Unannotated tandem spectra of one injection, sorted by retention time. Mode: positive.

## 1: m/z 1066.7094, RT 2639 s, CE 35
| m/z | rel. int. |
|---|---|
| 871.600 | 646 |
| 971.198 | 999 |
| 990.845 | 685 |
| 998.214 | 942 |
| 1021.811 | 947 |

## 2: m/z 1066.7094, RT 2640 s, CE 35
| m/z | rel. int. |
|---|---|
| 1000.669 | 999 |

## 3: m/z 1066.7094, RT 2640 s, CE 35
| m/z | rel. int. |
|---|---|
| 871.599 | 299 |
| 971.027 | 999 |
| 988.069 | 416 |
| 1002.954 | 241 |
| 1017.014 | 204 |
| 1021.994 | 257 |

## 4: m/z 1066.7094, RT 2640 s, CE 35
| m/z | rel. int. |
|---|---|
| 943.027 | 999 |

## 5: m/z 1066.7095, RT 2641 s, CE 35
| m/z | rel. int. |
|---|---|
| 1053.470 | 999 |

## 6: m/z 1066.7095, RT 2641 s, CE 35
| m/z | rel. int. |
|---|---|
| 871.830 | 876 |
| 937.396 | 246 |
| 971.041 | 999 |
| 988.062 | 333 |
| 991.407 | 292 |
| 1002.928 | 177 |
| 1003.603 | 175 |
| 1021.920 | 447 |
| 1024.359 | 255 |

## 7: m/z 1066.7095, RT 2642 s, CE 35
| m/z | rel. int. |
|---|---|
| 1883.876 | 322 |
| 1895.514 | 999 |
| 1904.943 | 333 |
| 1922.753 | 510 |
| 1926.873 | 364 |
| 1927.923 | 452 |
| 1962.951 | 358 |
| 1966.009 | 309 |
| 1982.558 | 363 |
| 1984.603 | 600 |
| 1993.727 | 558 |
| 1996.851 | 388 |
| 1997.678 | 329 |
| 1999.500 | 333 |

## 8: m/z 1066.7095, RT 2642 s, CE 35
| m/z | rel. int. |
|---|---|
| 838.669 | 146 |
| 842.851 | 142 |
| 871.933 | 742 |
| 872.848 | 129 |
| 970.984 | 824 |
| 971.683 | 287 |
| 988.250 | 999 |
| 991.023 | 160 |
| 1003.078 | 442 |
| 1019.431 | 150 |

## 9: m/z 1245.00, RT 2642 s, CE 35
| m/z | rel. int. |
|---|---|
| 762.026 | 64 |
| 871.831 | 76 |
| 936.939 | 52 |
| 969.743 | 70 |
| 979.408 | 77 |
| 988.065 | 262 |
| 1002.928 | 73 |
| 1032.649 | 53 |
| 1098.674 | 82 |
| 1114.905 | 999 |
| 1115.727 | 75 |
| 1141.628 | 76 |
| 1213.483 | 306 |

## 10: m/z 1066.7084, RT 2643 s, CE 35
| m/z | rel. int. |
|---|---|
| 871.489 | 251 |
| 872.098 | 505 |
| 892.288 | 167 |
| 931.320 | 253 |
| 969.652 | 176 |
| 971.217 | 999 |
| 988.295 | 886 |
| 989.148 | 146 |
| 991.567 | 247 |
| 998.507 | 340 |
| 1003.171 | 436 |
| 1019.245 | 267 |
| 1021.814 | 485 |

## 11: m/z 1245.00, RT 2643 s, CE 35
| m/z | rel. int. |
|---|---|
| 871.781 | 85 |
| 930.712 | 55 |
| 970.182 | 72 |
| 979.768 | 82 |
| 988.113 | 300 |
| 988.925 | 100 |
| 1003.170 | 69 |
| 1032.679 | 93 |
| 1098.438 | 167 |
| 1114.918 | 999 |
| 1139.750 | 73 |
| 1164.344 | 54 |
| 1213.534 | 354 |

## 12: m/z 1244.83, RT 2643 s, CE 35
| m/z | rel. int. |
|---|---|
| 871.618 | 66 |
| 933.773 | 57 |
| 937.062 | 63 |
| 969.876 | 51 |
| 979.402 | 112 |
| 988.198 | 535 |
| 1003.091 | 52 |
| 1032.670 | 89 |
| 1098.419 | 118 |
| 1114.911 | 999 |
| 1139.651 | 127 |
| 1213.402 | 290 |

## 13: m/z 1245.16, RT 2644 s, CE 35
| m/z | rel. int. |
|---|---|
| 871.698 | 96 |
| 931.021 | 56 |
| 969.895 | 69 |
| 979.399 | 65 |
| 988.123 | 322 |
| 988.749 | 157 |
| 1032.841 | 75 |
| 1033.774 | 44 |
| 1098.505 | 135 |
| 1114.972 | 999 |
| 1213.557 | 260 |
| 1214.848 | 38 |

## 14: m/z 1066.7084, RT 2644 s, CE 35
| m/z | rel. int. |
|---|---|
| 871.409 | 142 |
| 872.043 | 392 |
| 892.324 | 113 |
| 970.035 | 111 |
| 971.352 | 999 |
| 988.307 | 536 |
| 989.360 | 124 |
| 998.747 | 93 |
| 1003.231 | 140 |
| 1004.087 | 88 |
| 1019.323 | 78 |
| 1022.017 | 329 |
| 1033.555 | 80 |
| 1036.447 | 87 |

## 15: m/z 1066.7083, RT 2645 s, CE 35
| m/z | rel. int. |
|---|---|
| 762.144 | 113 |
| 842.918 | 87 |
| 871.831 | 437 |
| 969.956 | 105 |
| 971.121 | 999 |
| 985.230 | 115 |
| 988.282 | 559 |
| 991.434 | 113 |
| 996.564 | 99 |
| 1003.180 | 287 |
| 1017.150 | 120 |
| 1019.228 | 89 |
| 1021.875 | 302 |
| 1036.107 | 194 |

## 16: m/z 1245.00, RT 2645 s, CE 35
| m/z | rel. int. |
|---|---|
| 871.564 | 87 |
| 931.432 | 53 |
| 970.142 | 77 |
| 979.402 | 51 |
| 988.311 | 356 |
| 989.205 | 50 |
| 997.351 | 47 |
| 1032.742 | 92 |
| 1098.456 | 128 |
| 1114.932 | 999 |
| 1139.839 | 93 |
| 1141.711 | 68 |
| 1192.288 | 55 |
| 1213.440 | 342 |

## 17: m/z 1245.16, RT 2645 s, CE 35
| m/z | rel. int. |
|---|---|
| 871.700 | 77 |
| 964.504 | 46 |
| 970.446 | 53 |
| 979.698 | 89 |
| 988.017 | 158 |
| 988.686 | 117 |
| 1002.977 | 71 |
| 1032.730 | 76 |
| 1098.512 | 228 |
| 1115.028 | 999 |
| 1139.887 | 68 |
| 1164.289 | 57 |
| 1191.998 | 72 |
| 1213.473 | 325 |

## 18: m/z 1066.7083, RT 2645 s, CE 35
| m/z | rel. int. |
|---|---|
| 865.891 | 111 |
| 871.845 | 816 |
| 969.978 | 131 |
| 971.293 | 999 |
| 988.240 | 780 |
| 989.166 | 116 |
| 991.442 | 217 |
| 998.486 | 180 |
| 1003.144 | 386 |
| 1019.647 | 231 |
| 1021.952 | 166 |

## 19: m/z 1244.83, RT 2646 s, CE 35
| m/z | rel. int. |
|---|---|
| 871.741 | 66 |
| 969.880 | 49 |
| 979.443 | 141 |
| 988.122 | 401 |
| 1002.871 | 52 |
| 1056.625 | 60 |
| 1098.340 | 53 |
| 1114.908 | 999 |
| 1139.388 | 74 |
| 1212.881 | 52 |
| 1213.493 | 257 |

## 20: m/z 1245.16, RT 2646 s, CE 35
| m/z | rel. int. |
|---|---|
| 872.176 | 73 |
| 931.006 | 61 |
| 964.028 | 58 |
| 970.324 | 87 |
| 979.203 | 55 |
| 988.056 | 209 |
| 988.676 | 164 |
| 1003.051 | 51 |
| 1032.559 | 78 |
| 1098.574 | 148 |
| 1115.004 | 999 |
| 1116.103 | 48 |
| 1213.600 | 250 |
| 1214.712 | 51 |

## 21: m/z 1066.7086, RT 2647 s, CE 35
| m/z | rel. int. |
|---|---|
| 761.942 | 139 |
| 871.903 | 754 |
| 892.063 | 129 |
| 969.814 | 308 |
| 971.164 | 999 |
| 972.144 | 155 |
| 988.268 | 782 |
| 989.121 | 168 |
| 991.532 | 328 |
| 998.481 | 234 |
| 1003.054 | 178 |
| 1003.844 | 186 |
| 1021.960 | 296 |
| 1035.919 | 308 |

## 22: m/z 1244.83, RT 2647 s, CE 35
| m/z | rel. int. |
|---|---|
| 969.876 | 77 |
| 979.677 | 88 |
| 988.192 | 336 |
| 997.320 | 55 |
| 1002.825 | 72 |
| 1032.621 | 78 |
| 1098.423 | 164 |
| 1114.839 | 999 |
| 1139.451 | 52 |
| 1141.986 | 59 |
| 1164.602 | 56 |
| 1192.373 | 66 |
| 1213.391 | 278 |
| 1214.570 | 70 |

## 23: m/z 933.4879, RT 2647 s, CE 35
| m/z | rel. int. |
|---|---|
| 640.441 | 316 |
| 641.540 | 155 |
| 742.765 | 221 |
| 743.478 | 128 |
| 827.282 | 79 |
| 834.077 | 104 |
| 840.209 | 82 |
| 850.274 | 105 |
| 856.300 | 171 |
| 877.814 | 108 |
| 883.417 | 999 |
| 884.146 | 297 |
| 889.328 | 514 |
| 890.059 | 214 |

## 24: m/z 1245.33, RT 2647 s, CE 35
| m/z | rel. int. |
|---|---|
| 871.695 | 109 |
| 969.877 | 70 |
| 979.885 | 72 |
| 988.302 | 386 |
| 989.260 | 63 |
| 1003.172 | 81 |
| 1032.698 | 81 |
| 1033.670 | 46 |
| 1098.773 | 159 |
| 1115.209 | 999 |
| 1213.622 | 198 |

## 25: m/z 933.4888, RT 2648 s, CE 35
| m/z | rel. int. |
|---|---|
| 640.532 | 237 |
| 641.458 | 142 |
| 742.806 | 249 |
| 743.696 | 103 |
| 787.365 | 58 |
| 827.228 | 59 |
| 834.437 | 58 |
| 839.747 | 50 |
| 856.324 | 92 |
| 877.763 | 101 |
| 883.591 | 999 |
| 884.545 | 83 |
| 889.433 | 652 |
| 890.793 | 52 |

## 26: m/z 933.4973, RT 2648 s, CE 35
| m/z | rel. int. |
|---|---|
| 640.542 | 262 |
| 641.518 | 114 |
| 742.638 | 124 |
| 757.233 | 105 |
| 827.827 | 89 |
| 850.839 | 89 |
| 856.539 | 183 |
| 857.235 | 99 |
| 871.714 | 150 |
| 883.733 | 999 |
| 884.504 | 140 |
| 889.741 | 600 |
| 892.296 | 91 |
| 915.720 | 86 |

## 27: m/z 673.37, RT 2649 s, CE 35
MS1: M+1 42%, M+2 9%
| m/z | rel. int. |
|---|---|
| 297.144 | 20 |
| 315.172 | 68 |
| 359.232 | 35 |
| 426.185 | 319 |
| 443.349 | 149 |
| 497.096 | 145 |
| 514.333 | 23 |
| 524.421 | 215 |
| 525.241 | 661 |
| 542.213 | 684 |
| 638.323 | 73 |
| 655.401 | 999 |
| 656.323 | 56 |

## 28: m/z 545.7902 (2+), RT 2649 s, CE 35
| m/z | rel. int. |
|---|---|
| 279.224 | 43 |
| 403.334 | 30 |
| 406.761 | 121 |
| 466.309 | 80 |
| 471.488 | 58 |
| 478.307 | 35 |
| 480.309 | 999 |
| 522.844 | 24 |
| 536.827 | 124 |
| 613.475 | 70 |
| 688.398 | 25 |
| 741.481 | 102 |
| 812.510 | 335 |
| 959.646 | 70 |

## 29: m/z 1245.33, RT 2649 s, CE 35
| m/z | rel. int. |
|---|---|
| 871.579 | 75 |
| 872.300 | 86 |
| 931.080 | 91 |
| 970.283 | 107 |
| 979.780 | 117 |
| 988.300 | 481 |
| 989.175 | 70 |
| 1032.662 | 76 |
| 1098.746 | 241 |
| 1114.562 | 74 |
| 1115.292 | 999 |
| 1139.846 | 195 |
| 1213.761 | 291 |
| 1214.594 | 119 |

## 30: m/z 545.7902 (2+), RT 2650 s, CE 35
| m/z | rel. int. |
|---|---|
| 279.222 | 45 |
| 403.312 | 25 |
| 406.772 | 146 |
| 466.285 | 82 |
| 471.471 | 59 |
| 478.351 | 34 |
| 480.314 | 999 |
| 480.962 | 25 |
| 527.825 | 25 |
| 536.837 | 119 |
| 613.529 | 54 |
| 741.582 | 134 |
| 812.555 | 366 |
| 959.555 | 81 |

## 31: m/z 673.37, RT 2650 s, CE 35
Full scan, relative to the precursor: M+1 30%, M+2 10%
| m/z | rel. int. |
|---|---|
| 297.197 | 34 |
| 315.151 | 47 |
| 359.279 | 33 |
| 425.468 | 42 |
| 426.157 | 396 |
| 443.273 | 154 |
| 497.280 | 120 |
| 514.245 | 20 |
| 524.532 | 264 |
| 525.239 | 558 |
| 542.339 | 719 |
| 638.304 | 88 |
| 655.421 | 999 |
| 656.372 | 79 |

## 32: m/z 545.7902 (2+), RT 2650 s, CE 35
| m/z | rel. int. |
|---|---|
| 279.224 | 48 |
| 406.716 | 64 |
| 407.337 | 40 |
| 466.379 | 82 |
| 471.520 | 59 |
| 478.295 | 29 |
| 480.420 | 999 |
| 536.959 | 130 |
| 613.470 | 41 |
| 741.517 | 98 |
| 742.552 | 29 |
| 812.485 | 281 |
| 813.527 | 90 |
| 959.523 | 38 |

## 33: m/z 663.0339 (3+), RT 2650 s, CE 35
| m/z | rel. int. |
|---|---|
| 532.789 | 49 |
| 581.805 | 328 |
| 593.931 | 46 |
| 619.543 | 999 |
| 699.135 | 57 |
| 763.212 | 65 |
| 798.723 | 259 |
| 836.189 | 50 |
| 872.277 | 881 |
| 928.824 | 935 |
| 1860.822 | 61 |
| 1926.878 | 94 |
| 1971.247 | 60 |
| 1982.726 | 50 |

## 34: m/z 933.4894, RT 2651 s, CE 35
| m/z | rel. int. |
|---|---|
| 640.452 | 210 |
| 641.534 | 102 |
| 659.203 | 76 |
| 742.657 | 144 |
| 743.629 | 145 |
| 788.590 | 69 |
| 834.473 | 99 |
| 850.369 | 144 |
| 850.979 | 75 |
| 856.528 | 165 |
| 877.981 | 120 |
| 883.677 | 999 |
| 889.628 | 576 |
| 915.787 | 96 |

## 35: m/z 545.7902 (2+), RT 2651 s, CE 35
| m/z | rel. int. |
|---|---|
| 279.116 | 42 |
| 350.226 | 42 |
| 406.729 | 124 |
| 466.273 | 63 |
| 471.307 | 34 |
| 471.917 | 28 |
| 478.319 | 30 |
| 480.309 | 999 |
| 536.847 | 121 |
| 613.369 | 56 |
| 688.339 | 27 |
| 741.449 | 95 |
| 812.506 | 358 |
| 959.561 | 64 |

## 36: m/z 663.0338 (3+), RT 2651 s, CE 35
| m/z | rel. int. |
|---|---|
| 532.964 | 76 |
| 581.915 | 371 |
| 594.076 | 38 |
| 619.568 | 999 |
| 620.455 | 42 |
| 699.083 | 58 |
| 762.995 | 62 |
| 763.604 | 45 |
| 798.688 | 215 |
| 872.305 | 990 |
| 928.830 | 910 |
| 935.810 | 35 |
| 1984.482 | 49 |
| 1987.198 | 88 |

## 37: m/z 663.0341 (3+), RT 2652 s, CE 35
| m/z | rel. int. |
|---|---|
| 532.730 | 61 |
| 581.748 | 309 |
| 593.960 | 53 |
| 619.461 | 974 |
| 698.972 | 40 |
| 763.110 | 66 |
| 798.518 | 272 |
| 835.952 | 34 |
| 872.128 | 999 |
| 928.629 | 957 |
| 1887.468 | 38 |
| 1921.097 | 50 |
| 1945.511 | 75 |
| 1985.382 | 41 |

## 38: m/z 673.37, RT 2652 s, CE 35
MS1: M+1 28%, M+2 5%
| m/z | rel. int. |
|---|---|
| 297.122 | 32 |
| 315.214 | 58 |
| 359.332 | 29 |
| 426.122 | 372 |
| 443.261 | 138 |
| 497.167 | 132 |
| 514.239 | 22 |
| 524.486 | 228 |
| 525.355 | 548 |
| 542.260 | 675 |
| 637.754 | 20 |
| 638.463 | 66 |
| 655.435 | 999 |
| 656.336 | 59 |

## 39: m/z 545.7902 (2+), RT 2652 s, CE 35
| m/z | rel. int. |
|---|---|
| 279.184 | 35 |
| 406.936 | 104 |
| 466.346 | 87 |
| 471.355 | 31 |
| 472.062 | 32 |
| 478.299 | 29 |
| 480.443 | 999 |
| 536.860 | 94 |
| 613.380 | 48 |
| 741.449 | 86 |
| 742.545 | 30 |
| 812.490 | 246 |
| 813.549 | 92 |
| 959.504 | 40 |

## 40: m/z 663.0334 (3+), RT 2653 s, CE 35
| m/z | rel. int. |
|---|---|
| 532.893 | 37 |
| 581.860 | 312 |
| 593.886 | 34 |
| 619.556 | 999 |
| 620.508 | 38 |
| 699.174 | 30 |
| 763.294 | 69 |
| 798.712 | 201 |
| 872.278 | 783 |
| 928.854 | 744 |
| 1935.435 | 29 |
| 1979.585 | 33 |
| 1982.991 | 88 |
| 1987.435 | 39 |

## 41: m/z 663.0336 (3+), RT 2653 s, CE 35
| m/z | rel. int. |
|---|---|
| 532.691 | 66 |
| 581.756 | 283 |
| 593.875 | 51 |
| 619.505 | 999 |
| 762.988 | 84 |
| 798.491 | 178 |
| 799.142 | 48 |
| 836.149 | 49 |
| 872.140 | 938 |
| 928.660 | 867 |
| 1908.866 | 55 |
| 1931.476 | 109 |
| 1943.135 | 60 |
| 1959.558 | 68 |

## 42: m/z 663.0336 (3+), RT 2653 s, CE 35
| m/z | rel. int. |
|---|---|
| 533.050 | 51 |
| 581.955 | 319 |
| 619.673 | 999 |
| 698.942 | 32 |
| 763.207 | 77 |
| 798.513 | 83 |
| 799.264 | 125 |
| 872.336 | 708 |
| 873.206 | 109 |
| 928.844 | 757 |
| 929.698 | 161 |
| 1940.915 | 41 |
| 1957.899 | 33 |
| 1989.250 | 41 |

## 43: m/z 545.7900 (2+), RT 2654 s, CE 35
| m/z | rel. int. |
|---|---|
| 279.147 | 41 |
| 350.203 | 28 |
| 406.735 | 68 |
| 407.351 | 41 |
| 466.422 | 76 |
| 471.949 | 33 |
| 478.256 | 27 |
| 480.432 | 999 |
| 536.890 | 104 |
| 613.401 | 46 |
| 741.477 | 81 |
| 812.500 | 235 |
| 813.543 | 75 |
| 959.557 | 49 |

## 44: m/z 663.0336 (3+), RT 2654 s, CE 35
| m/z | rel. int. |
|---|---|
| 533.135 | 38 |
| 582.097 | 327 |
| 594.369 | 36 |
| 619.832 | 999 |
| 699.666 | 30 |
| 763.736 | 52 |
| 798.855 | 101 |
| 799.741 | 37 |
| 872.434 | 515 |
| 873.175 | 298 |
| 928.967 | 572 |
| 929.799 | 251 |
| 1949.018 | 46 |
| 1972.690 | 41 |

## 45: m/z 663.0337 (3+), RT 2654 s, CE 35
| m/z | rel. int. |
|---|---|
| 532.771 | 71 |
| 572.478 | 32 |
| 581.742 | 392 |
| 619.473 | 902 |
| 699.094 | 52 |
| 763.079 | 103 |
| 798.603 | 263 |
| 836.072 | 38 |
| 872.239 | 999 |
| 928.660 | 933 |
| 935.581 | 37 |
| 1864.719 | 50 |
| 1963.125 | 33 |
| 1967.594 | 56 |

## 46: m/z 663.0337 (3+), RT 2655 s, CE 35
| m/z | rel. int. |
|---|---|
| 581.956 | 279 |
| 594.166 | 47 |
| 619.674 | 999 |
| 699.294 | 54 |
| 763.210 | 54 |
| 798.735 | 162 |
| 872.333 | 647 |
| 873.131 | 126 |
| 928.563 | 328 |
| 929.282 | 456 |
| 1976.042 | 115 |
| 1980.376 | 40 |
| 1981.526 | 96 |
| 1988.831 | 45 |

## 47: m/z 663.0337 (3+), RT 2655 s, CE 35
| m/z | rel. int. |
|---|---|
| 533.237 | 42 |
| 582.133 | 227 |
| 594.371 | 57 |
| 619.809 | 999 |
| 620.568 | 45 |
| 763.484 | 72 |
| 798.877 | 112 |
| 799.653 | 58 |
| 872.459 | 528 |
| 873.268 | 190 |
| 928.974 | 613 |
| 929.786 | 269 |
| 1938.165 | 42 |
| 1979.235 | 98 |

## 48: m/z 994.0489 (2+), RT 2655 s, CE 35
| m/z | rel. int. |
|---|---|
| 798.766 | 197 |
| 845.165 | 127 |
| 872.309 | 508 |
| 914.868 | 88 |
| 920.327 | 115 |
| 928.853 | 999 |
| 929.814 | 85 |
| 932.534 | 94 |
| 1055.716 | 103 |
| 1186.593 | 95 |
| 1688.953 | 141 |
| 1689.900 | 115 |
| 1925.923 | 146 |
| 1972.516 | 155 |

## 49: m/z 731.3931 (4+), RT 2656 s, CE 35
| m/z | rel. int. |
|---|---|
| 296.231 | 29 |
| 314.272 | 25 |
| 800.782 | 21 |
| 870.690 | 999 |
| 871.604 | 24 |
| 903.011 | 84 |
| 1936.411 | 31 |
| 1983.256 | 22 |
| 1992.939 | 27 |
| 1998.322 | 28 |

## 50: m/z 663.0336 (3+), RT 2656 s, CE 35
| m/z | rel. int. |
|---|---|
| 532.871 | 28 |
| 581.976 | 287 |
| 594.157 | 28 |
| 619.701 | 999 |
| 699.221 | 70 |
| 762.989 | 44 |
| 798.741 | 146 |
| 872.360 | 694 |
| 873.202 | 80 |
| 928.619 | 310 |
| 929.263 | 454 |
| 1924.094 | 58 |
| 1972.908 | 30 |
| 1976.293 | 30 |

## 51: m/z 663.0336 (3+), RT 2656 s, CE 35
| m/z | rel. int. |
|---|---|
| 533.052 | 55 |
| 582.079 | 270 |
| 619.808 | 999 |
| 651.480 | 27 |
| 763.215 | 53 |
| 798.933 | 128 |
| 799.742 | 27 |
| 872.410 | 532 |
| 873.194 | 236 |
| 928.993 | 571 |
| 929.763 | 237 |
| 1971.986 | 29 |
| 1982.968 | 48 |
| 1989.084 | 42 |

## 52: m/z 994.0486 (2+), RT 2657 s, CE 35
| m/z | rel. int. |
|---|---|
| 798.743 | 168 |
| 845.278 | 151 |
| 863.726 | 70 |
| 872.305 | 542 |
| 919.885 | 89 |
| 928.828 | 999 |
| 929.661 | 104 |
| 932.319 | 102 |
| 1055.702 | 110 |
| 1056.699 | 72 |
| 1186.685 | 135 |
| 1428.743 | 76 |
| 1689.005 | 132 |
| 1689.997 | 117 |

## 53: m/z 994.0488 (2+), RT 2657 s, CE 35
| m/z | rel. int. |
|---|---|
| 763.062 | 147 |
| 798.683 | 235 |
| 845.115 | 180 |
| 863.303 | 137 |
| 872.228 | 745 |
| 919.816 | 165 |
| 928.538 | 999 |
| 929.187 | 413 |
| 1055.634 | 227 |
| 1186.653 | 196 |
| 1396.837 | 144 |
| 1688.986 | 300 |
| 1959.756 | 139 |
| 1986.003 | 198 |

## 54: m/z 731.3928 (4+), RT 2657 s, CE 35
| m/z | rel. int. |
|---|---|
| 296.187 | 30 |
| 314.191 | 25 |
| 800.723 | 27 |
| 870.769 | 999 |
| 903.153 | 101 |
| 1922.142 | 23 |
| 1976.034 | 34 |
| 1986.577 | 63 |
| 1987.240 | 39 |
| 1996.191 | 23 |
| 1999.505 | 27 |

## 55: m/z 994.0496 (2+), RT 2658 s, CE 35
| m/z | rel. int. |
|---|---|
| 763.302 | 192 |
| 798.783 | 342 |
| 845.193 | 288 |
| 872.326 | 898 |
| 894.912 | 166 |
| 914.920 | 173 |
| 919.894 | 204 |
| 928.595 | 839 |
| 929.230 | 999 |
| 1055.716 | 222 |
| 1186.683 | 205 |
| 1396.797 | 176 |
| 1688.957 | 375 |
| 1689.991 | 271 |

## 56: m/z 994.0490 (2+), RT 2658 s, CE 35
| m/z | rel. int. |
|---|---|
| 762.955 | 94 |
| 798.725 | 243 |
| 844.989 | 108 |
| 872.109 | 380 |
| 919.836 | 118 |
| 928.774 | 999 |
| 932.464 | 119 |
| 1055.651 | 227 |
| 1186.659 | 167 |
| 1396.748 | 105 |
| 1428.840 | 102 |
| 1688.906 | 214 |
| 1945.601 | 146 |
| 1981.186 | 96 |

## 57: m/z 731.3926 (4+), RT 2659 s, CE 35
| m/z | rel. int. |
|---|---|
| 296.281 | 24 |
| 314.237 | 23 |
| 800.612 | 27 |
| 870.708 | 999 |
| 903.001 | 88 |
| 1964.392 | 34 |
| 1975.799 | 20 |
| 1977.971 | 23 |
| 1980.260 | 33 |
| 1996.442 | 36 |

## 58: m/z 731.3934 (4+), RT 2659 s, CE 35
| m/z | rel. int. |
|---|---|
| 314.190 | 28 |
| 870.778 | 999 |
| 903.160 | 93 |
| 1946.133 | 35 |
| 1971.453 | 44 |
| 1984.935 | 36 |
| 1986.272 | 30 |
| 1989.529 | 29 |
| 1992.492 | 25 |

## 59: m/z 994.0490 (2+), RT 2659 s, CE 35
| m/z | rel. int. |
|---|---|
| 763.375 | 155 |
| 798.853 | 324 |
| 845.209 | 148 |
| 872.306 | 634 |
| 873.163 | 196 |
| 920.236 | 152 |
| 928.611 | 728 |
| 929.292 | 999 |
| 1055.588 | 173 |
| 1186.852 | 151 |
| 1428.891 | 141 |
| 1688.940 | 212 |
| 1690.024 | 178 |
| 1985.577 | 150 |

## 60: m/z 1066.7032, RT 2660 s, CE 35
| m/z | rel. int. |
|---|---|
| 1042.845 | 999 |

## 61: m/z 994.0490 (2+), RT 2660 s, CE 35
| m/z | rel. int. |
|---|---|
| 763.059 | 94 |
| 798.635 | 215 |
| 845.253 | 111 |
| 872.196 | 492 |
| 894.613 | 102 |
| 919.948 | 99 |
| 928.781 | 999 |
| 1055.647 | 111 |
| 1186.680 | 166 |
| 1396.807 | 114 |
| 1428.788 | 127 |
| 1688.955 | 187 |
| 1689.953 | 96 |
| 1979.305 | 136 |

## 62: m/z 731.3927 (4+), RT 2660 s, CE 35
| m/z | rel. int. |
|---|---|
| 296.182 | 23 |
| 314.205 | 24 |
| 653.160 | 20 |
| 870.665 | 999 |
| 902.964 | 84 |
| 1977.132 | 35 |
| 1987.275 | 20 |

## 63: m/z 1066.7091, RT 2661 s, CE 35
| m/z | rel. int. |
|---|---|
| 892.710 | 595 |
| 970.992 | 999 |
| 984.967 | 345 |
| 1050.923 | 331 |

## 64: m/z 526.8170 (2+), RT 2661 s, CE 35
| m/z | rel. int. |
|---|---|
| 211.092 | 26 |
| 342.228 | 139 |
| 404.816 | 148 |
| 410.308 | 37 |
| 447.506 | 281 |
| 461.451 | 999 |
| 503.875 | 42 |
| 518.033 | 129 |
| 643.313 | 27 |
| 711.470 | 440 |
| 712.530 | 107 |
| 799.584 | 45 |
| 921.556 | 48 |

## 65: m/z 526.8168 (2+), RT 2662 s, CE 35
| m/z | rel. int. |
|---|---|
| 210.986 | 38 |
| 342.193 | 141 |
| 404.825 | 137 |
| 410.300 | 27 |
| 447.455 | 309 |
| 461.468 | 999 |
| 503.933 | 37 |
| 517.976 | 122 |
| 643.422 | 26 |
| 711.492 | 433 |
| 712.500 | 95 |
| 799.596 | 31 |
| 921.563 | 47 |
| 922.540 | 30 |

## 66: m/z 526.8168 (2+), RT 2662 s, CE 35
| m/z | rel. int. |
|---|---|
| 211.147 | 31 |
| 342.209 | 106 |
| 343.341 | 20 |
| 404.957 | 130 |
| 410.392 | 29 |
| 447.573 | 234 |
| 461.540 | 999 |
| 462.460 | 53 |
| 504.032 | 31 |
| 518.031 | 130 |
| 711.497 | 330 |
| 712.522 | 124 |
| 921.610 | 36 |

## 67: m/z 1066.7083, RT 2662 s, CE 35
| m/z | rel. int. |
|---|---|
| 692.575 | 360 |
| 989.013 | 418 |
| 1015.888 | 314 |
| 1017.410 | 503 |
| 1042.329 | 999 |

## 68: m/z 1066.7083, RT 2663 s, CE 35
| m/z | rel. int. |
|---|---|
| 1908.194 | 99 |
| 1955.360 | 256 |
| 1958.158 | 259 |
| 1962.937 | 200 |
| 1976.253 | 116 |
| 1980.307 | 999 |
| 1981.771 | 260 |
| 1985.089 | 95 |
| 1987.162 | 181 |
| 1988.929 | 143 |
| 1990.194 | 111 |
| 1992.636 | 178 |
| 1996.010 | 280 |
| 1999.226 | 157 |

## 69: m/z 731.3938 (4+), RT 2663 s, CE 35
| m/z | rel. int. |
|---|---|
| 296.319 | 21 |
| 314.284 | 25 |
| 653.319 | 22 |
| 870.790 | 999 |
| 903.112 | 77 |

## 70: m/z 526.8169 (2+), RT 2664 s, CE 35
| m/z | rel. int. |
|---|---|
| 211.118 | 26 |
| 342.289 | 130 |
| 404.929 | 160 |
| 410.330 | 31 |
| 447.351 | 203 |
| 447.992 | 35 |
| 461.456 | 999 |
| 504.128 | 48 |
| 517.958 | 99 |
| 643.375 | 25 |
| 711.515 | 403 |
| 712.513 | 98 |
| 799.496 | 40 |
| 921.565 | 42 |

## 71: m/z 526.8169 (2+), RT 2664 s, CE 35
| m/z | rel. int. |
|---|---|
| 211.098 | 29 |
| 342.253 | 94 |
| 343.316 | 21 |
| 404.970 | 149 |
| 410.393 | 38 |
| 447.561 | 223 |
| 448.458 | 24 |
| 461.599 | 999 |
| 504.081 | 29 |
| 518.052 | 128 |
| 643.467 | 23 |
| 711.510 | 350 |
| 712.509 | 142 |
| 921.565 | 37 |

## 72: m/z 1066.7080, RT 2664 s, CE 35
| m/z | rel. int. |
|---|---|
| 709.350 | 629 |
| 766.184 | 999 |
| 996.109 | 888 |
| 1024.898 | 766 |

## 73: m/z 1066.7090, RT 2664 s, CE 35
| m/z | rel. int. |
|---|---|
| 930.994 | 999 |
| 937.021 | 677 |
| 1048.688 | 641 |

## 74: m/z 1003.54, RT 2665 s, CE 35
| m/z | rel. int. |
|---|---|
| 795.945 | 149 |
| 884.526 | 191 |
| 906.310 | 109 |
| 931.260 | 308 |
| 938.198 | 999 |
| 962.553 | 150 |

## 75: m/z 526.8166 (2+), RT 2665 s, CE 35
| m/z | rel. int. |
|---|---|
| 210.982 | 45 |
| 342.247 | 168 |
| 343.234 | 26 |
| 404.998 | 194 |
| 410.349 | 49 |
| 447.514 | 314 |
| 461.323 | 999 |
| 461.966 | 459 |
| 518.074 | 195 |
| 643.387 | 28 |
| 711.492 | 505 |
| 712.583 | 166 |
| 799.688 | 31 |
| 921.579 | 58 |

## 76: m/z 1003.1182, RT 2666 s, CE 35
| m/z | rel. int. |
|---|---|
| 583.266 | 116 |
| 844.456 | 155 |
| 848.052 | 135 |
| 881.550 | 166 |
| 919.583 | 136 |
| 931.105 | 631 |
| 931.742 | 246 |
| 938.478 | 999 |
| 963.095 | 218 |
| 988.835 | 114 |

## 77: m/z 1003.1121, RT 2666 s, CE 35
| m/z | rel. int. |
|---|---|
| 844.975 | 264 |
| 873.403 | 177 |
| 875.594 | 122 |
| 881.826 | 275 |
| 888.000 | 151 |
| 931.247 | 999 |
| 932.273 | 193 |
| 938.149 | 663 |
| 938.937 | 123 |
| 979.770 | 110 |
| 986.178 | 137 |
| 989.049 | 128 |

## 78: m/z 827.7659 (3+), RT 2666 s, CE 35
| m/z | rel. int. |
|---|---|
| 711.558 | 521 |
| 717.684 | 363 |
| 735.208 | 189 |
| 748.183 | 356 |
| 755.473 | 599 |
| 778.501 | 278 |
| 784.394 | 999 |
| 812.762 | 190 |
| 816.159 | 255 |
| 1075.589 | 374 |
| 1076.290 | 436 |
| 1132.520 | 722 |
| 1992.485 | 159 |
| 1994.069 | 239 |

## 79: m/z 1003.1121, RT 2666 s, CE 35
| m/z | rel. int. |
|---|---|
| 756.405 | 220 |
| 844.751 | 207 |
| 871.946 | 999 |
| 872.811 | 236 |
| 882.015 | 638 |
| 902.432 | 220 |
| 911.524 | 272 |
| 931.080 | 615 |
| 931.689 | 217 |
| 938.303 | 545 |
| 958.592 | 205 |
| 988.249 | 822 |

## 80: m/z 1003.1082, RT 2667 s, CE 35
| m/z | rel. int. |
|---|---|
| 755.985 | 169 |
| 873.895 | 264 |
| 931.304 | 999 |
| 932.385 | 204 |
| 938.174 | 974 |
| 962.455 | 345 |
| 985.211 | 276 |

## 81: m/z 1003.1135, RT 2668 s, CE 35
| m/z | rel. int. |
|---|---|
| 871.947 | 697 |
| 882.129 | 853 |
| 887.915 | 357 |
| 931.260 | 995 |
| 937.795 | 386 |
| 938.444 | 732 |
| 962.801 | 537 |
| 963.924 | 632 |
| 969.810 | 621 |
| 970.635 | 417 |
| 972.152 | 365 |
| 979.832 | 481 |
| 988.094 | 999 |
| 988.912 | 410 |

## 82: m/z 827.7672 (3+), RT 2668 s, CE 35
| m/z | rel. int. |
|---|---|
| 678.558 | 139 |
| 711.673 | 534 |
| 717.676 | 305 |
| 748.174 | 322 |
| 755.359 | 639 |
| 778.370 | 336 |
| 784.467 | 999 |
| 812.995 | 139 |
| 815.963 | 182 |
| 1075.919 | 540 |
| 1132.064 | 304 |
| 1132.760 | 485 |
| 1974.727 | 315 |
| 1985.566 | 146 |

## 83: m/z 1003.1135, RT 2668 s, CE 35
| m/z | rel. int. |
|---|---|
| 844.463 | 104 |
| 887.928 | 98 |
| 906.135 | 143 |
| 909.193 | 189 |
| 929.601 | 129 |
| 931.373 | 543 |
| 933.627 | 107 |
| 938.175 | 999 |
| 962.459 | 214 |
| 963.223 | 137 |
| 986.421 | 166 |
| 988.207 | 261 |
| 989.252 | 147 |

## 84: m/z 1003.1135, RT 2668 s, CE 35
| m/z | rel. int. |
|---|---|
| 871.825 | 428 |
| 872.630 | 173 |
| 882.166 | 999 |
| 902.238 | 257 |
| 931.352 | 317 |
| 938.155 | 847 |
| 939.894 | 139 |
| 958.378 | 361 |
| 962.751 | 226 |
| 970.418 | 463 |
| 979.589 | 203 |
| 987.959 | 327 |
| 988.643 | 519 |

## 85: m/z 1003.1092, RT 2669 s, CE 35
| m/z | rel. int. |
|---|---|
| 548.846 | 252 |
| 845.057 | 376 |
| 900.659 | 410 |
| 919.419 | 304 |
| 926.440 | 428 |
| 930.939 | 661 |
| 932.127 | 323 |
| 938.183 | 999 |
| 962.382 | 337 |
| 985.329 | 202 |
| 988.668 | 208 |

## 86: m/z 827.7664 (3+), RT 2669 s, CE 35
| m/z | rel. int. |
|---|---|
| 711.530 | 383 |
| 717.679 | 230 |
| 735.367 | 134 |
| 748.170 | 245 |
| 749.248 | 118 |
| 755.398 | 523 |
| 778.138 | 135 |
| 784.351 | 999 |
| 813.129 | 118 |
| 815.993 | 160 |
| 1075.555 | 254 |
| 1076.332 | 355 |
| 1132.105 | 280 |
| 1132.753 | 445 |

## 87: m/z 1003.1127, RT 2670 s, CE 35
| m/z | rel. int. |
|---|---|
| 844.722 | 248 |
| 872.122 | 206 |
| 874.227 | 183 |
| 881.485 | 302 |
| 882.131 | 209 |
| 931.058 | 789 |
| 931.795 | 343 |
| 938.109 | 999 |
| 938.744 | 348 |
| 962.655 | 465 |
| 964.267 | 235 |
| 970.068 | 182 |
| 986.076 | 221 |
| 988.001 | 263 |

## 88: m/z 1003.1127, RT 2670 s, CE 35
| m/z | rel. int. |
|---|---|
| 583.240 | 229 |
| 755.273 | 275 |
| 796.226 | 267 |
| 838.963 | 243 |
| 876.161 | 272 |
| 884.122 | 276 |
| 885.659 | 323 |
| 931.138 | 999 |
| 937.697 | 259 |
| 938.684 | 255 |
| 962.664 | 613 |
| 986.279 | 240 |

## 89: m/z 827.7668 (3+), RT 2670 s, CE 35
| m/z | rel. int. |
|---|---|
| 711.766 | 427 |
| 717.548 | 174 |
| 735.291 | 136 |
| 748.549 | 166 |
| 755.423 | 557 |
| 778.372 | 292 |
| 784.430 | 999 |
| 812.803 | 162 |
| 816.160 | 252 |
| 1075.884 | 503 |
| 1076.735 | 177 |
| 1132.400 | 568 |
| 1133.133 | 143 |
| 1992.318 | 225 |

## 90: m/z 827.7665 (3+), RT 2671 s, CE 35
| m/z | rel. int. |
|---|---|
| 711.520 | 480 |
| 712.139 | 186 |
| 717.784 | 297 |
| 748.165 | 383 |
| 749.372 | 183 |
| 755.432 | 807 |
| 778.307 | 265 |
| 784.442 | 999 |
| 812.864 | 260 |
| 816.232 | 339 |
| 1075.889 | 626 |
| 1076.687 | 188 |
| 1132.441 | 615 |
| 1133.251 | 269 |

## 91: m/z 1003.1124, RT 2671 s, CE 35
| m/z | rel. int. |
|---|---|
| 844.724 | 393 |
| 871.503 | 639 |
| 872.281 | 304 |
| 882.162 | 492 |
| 914.105 | 492 |
| 931.167 | 739 |
| 931.919 | 297 |
| 934.821 | 372 |
| 937.457 | 337 |
| 938.257 | 999 |
| 970.224 | 519 |
| 979.692 | 482 |
| 987.939 | 496 |
| 988.809 | 600 |

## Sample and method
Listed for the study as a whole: food metagenome, blank sample
Acquired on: LTQ-FT (Thermo Fisher Scientific)
Sample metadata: food: Yogurt; organism: food metagenome
Data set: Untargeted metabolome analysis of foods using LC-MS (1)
